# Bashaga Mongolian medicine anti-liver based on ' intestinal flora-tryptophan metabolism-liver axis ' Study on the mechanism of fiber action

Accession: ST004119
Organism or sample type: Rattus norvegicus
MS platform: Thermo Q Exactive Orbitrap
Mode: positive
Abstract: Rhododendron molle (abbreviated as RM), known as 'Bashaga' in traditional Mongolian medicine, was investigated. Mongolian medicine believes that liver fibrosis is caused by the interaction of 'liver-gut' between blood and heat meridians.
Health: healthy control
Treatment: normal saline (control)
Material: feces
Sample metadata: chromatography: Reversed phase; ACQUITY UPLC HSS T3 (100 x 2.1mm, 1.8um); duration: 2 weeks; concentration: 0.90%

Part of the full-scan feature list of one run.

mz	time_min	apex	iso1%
150.969	1.64	3.0e5	-
339.001	1.64	2.1e5	-
246.990	1.64	2.1e5	-
126.956	1.64	2.0e5	-
163.977	1.64	1.8e5	-
129.020	1.64	1.8e5	-
130.017	1.64	1.6e5	-
168.014	1.64	1.4e5	-
305.085	1.67	6.7e5	-
149.961	1.67	5.6e5	-
144.983	1.67	4.3e5	-
162.993	1.67	2.7e5	-
159.013	1.67	2.5e5	-
182.029	1.67	2.2e5	-
216.967	1.67	2.0e5	-
321.058	1.67	1.6e5	-
168.983	1.67	1.5e5	-
188.985	1.67	1.5e5	-
340.124	1.67	1.5e5	-
150.027	1.75	2.5e5	-
146.962	1.78	7.3e5	-
143.997	1.78	2.2e5	-
130.982	1.78	2.2e5	-
203.959	1.78	2.2e5	-
115.964	1.78	2.1e5	-
179.972	1.78	2.0e5	-
217.068	1.78	1.8e5	-
328.161	1.78	1.7e5	-
283.149	1.78	1.1e5	-
146.997	1.78	1.1e5	-
118.943	1.82	1.6e6	4
176.960	1.82	5.6e5	-
229.975	1.82	4.8e5	-
183.969	1.82	1.7e5	-
248.901	1.82	1.4e5	-
165.963	1.82	1.2e5	-
324.217	1.82	1.1e5	-
107.951	1.85	8.3e5	-
136.953	1.85	7.9e5	-
162.969	1.85	4.8e5	-
137.964	1.85	4.4e5	-
119.951	1.85	2.7e5	-
253.881	1.85	2.2e5	-
308.900	1.85	1.8e5	-
236.878	1.85	1.6e5	-
198.978	1.85	1.5e5	-
295.871	1.85	1.5e5	-
185.949	1.85	1.4e5	-
113.960	1.85	1.4e5	-
304.892	1.85	1.3e5	-
219.876	1.85	1.2e5	-
138.996	1.85	1.2e5	-
303.884	1.85	1.2e5	-
116.952	1.85	1.1e5	-
112.956	1.85	1.1e5	-
105.935	1.85	1.1e5	-
200.973	1.89	2.3e6	7
143.959	1.89	1.8e6	-
264.873	1.89	9.8e5	-
163.965	1.89	8.4e5	-
182.962	1.89	5.7e5	-
287.889	1.89	5.1e5	-
160.970	1.89	5.0e5	-
160.965	1.89	2.6e5	-
141.954	1.89	2.5e5	-
142.956	1.89	2.2e5	-
117.980	1.89	2.0e5	-
139.039	1.89	1.9e5	-
115.980	1.89	1.9e5	-
201.973	1.89	1.8e5	-
251.021	1.89	1.6e5	-
142.991	1.89	1.5e5	-
281.876	1.89	1.5e5	-
118.968	1.89	1.3e5	-
274.902	1.89	1.2e5	-
262.878	1.89	1.2e5	-
153.998	1.89	1.1e5	-
178.975	1.89	1.1e5	-
132.968	1.89	1.1e5	-
277.860	1.89	1.1e5	-
117.946	1.89	1.1e5	-
102.949	1.89	1.1e5	-
221.963	1.92	2.3e5	35
136.022	1.92	2.2e5	-
271.263	1.92	1.9e5	-
229.144	1.92	1.8e5	-
178.960	1.92	1.3e5	-
128.035	1.92	1.2e5	-
280.163	1.92	1.1e5	-
163.039	1.92	1.1e5	-
147.952	1.92	1.1e5	-
141.964	1.95	2.3e5	-
177.957	1.95	1.6e5	-
153.091	1.95	1.4e5	-
201.865	1.95	1.2e5	-
159.975	1.95	1.1e5	-
219.098	1.99	8.8e5	-
172.108	1.99	5.3e5	-
172.061	1.99	5.3e5	-
188.103	1.99	4.9e5	-
153.956	1.99	2.2e5	-
140.082	1.99	2.2e5	-
102.971	1.99	1.7e5	-
118.123	1.99	1.4e5	-
106.050	1.99	1.1e5	-
128.071	2.03	1.2e6	-
218.011	2.03	6.4e5	-
135.946	2.03	5.8e5	-
162.076	2.03	5.2e5	-
224.140	2.03	4.6e5	-
125.961	2.06	3.7e5	-
166.050	2.06	3.5e5	-
116.967	2.06	2.3e5	-
262.129	2.10	1.1e6	-
190.108	2.10	9.5e5	-
186.113	2.10	8.6e5	-
248.150	2.10	8.1e5	-
204.044	2.10	7.9e5	-
169.990	2.10	7.4e5	-
241.975	2.10	4.6e5	-
202.108	2.10	4.2e5	-
559.096	2.10	4.0e5	-
289.140	2.10	3.9e5	-
605.101	2.10	3.4e5	-
155.034	2.10	3.3e5	-
130.098	2.10	3.0e5	-
274.187	2.10	3.0e5	-
216.098	2.10	2.7e5	-
268.085	2.10	2.4e5	-
185.092	2.10	2.4e5	-
273.120	2.10	2.2e5	-
437.127	2.10	2.2e5	-
432.172	2.10	2.1e5	-
361.078	2.10	1.9e5	-
222.134	2.10	1.9e5	-
277.103	2.10	1.9e5	-
112.040	2.10	1.8e5	-
259.986	2.10	1.7e5	-
292.103	2.10	1.7e5	-
246.061	2.10	1.2e5	-
134.081	2.10	1.1e5	-
266.160	2.13	2.1e6	-
146.118	2.13	2.1e6	-
189.124	2.13	1.8e6	-
137.059	2.13	1.5e6	-
230.114	2.13	1.5e6	-
204.123	2.13	1.4e6	10
219.134	2.13	1.4e6	-
144.102	2.13	1.3e6	-
315.155	2.13	1.2e6	19
218.139	2.13	1.2e6	-
280.139	2.13	1.2e6	-
152.071	2.13	1.1e6	-
154.086	2.13	1.1e6	-
173.092	2.13	1.0e6	-
258.109	2.13	1.0e6	-
234.134	2.13	9.8e5	-
115.051	2.13	9.0e5	-
141.066	2.13	8.9e5	-
160.097	2.13	8.9e5	-
146.154	2.13	8.8e5	-
245.077	2.13	8.5e5	-
233.114	2.13	8.2e5	-
288.144	2.13	8.0e5	15
192.160	2.13	7.1e5	-
176.092	2.13	7.0e5	-
209.056	2.13	6.7e5	-
203.103	2.13	6.5e5	-
216.123	2.13	6.4e5	-
244.093	2.13	6.4e5	-
322.150	2.13	6.4e5	-
222.088	2.13	6.1e5	-
154.050	2.13	6.1e5	-
157.097	2.13	6.1e5	-
250.129	2.13	5.8e5	-
170.081	2.13	5.5e5	-
196.061	2.13	5.5e5	-
146.093	2.13	5.4e5	-
206.103	2.13	5.4e5	-
236.149	2.13	5.3e5	-
159.113	2.13	5.1e5	-
305.135	2.13	4.9e5	-
123.056	2.13	4.8e5	-
203.114	2.13	4.6e5	-
213.087	2.13	4.5e5	-
232.118	2.13	4.2e5	-
306.155	2.13	4.1e5	-
301.151	2.13	4.0e5	-
192.123	2.13	4.0e5	-
158.118	2.13	3.9e5	-
155.045	2.13	3.9e5	-
199.119	2.13	3.9e5	-
210.076	2.13	3.9e5	-
320.145	2.13	3.8e5	-
182.081	2.13	3.8e5	-
276.156	2.13	3.8e5	-
231.134	2.13	3.6e5	-
273.145	2.13	3.4e5	-
133.061	2.13	3.4e5	-
247.093	2.13	3.3e5	-
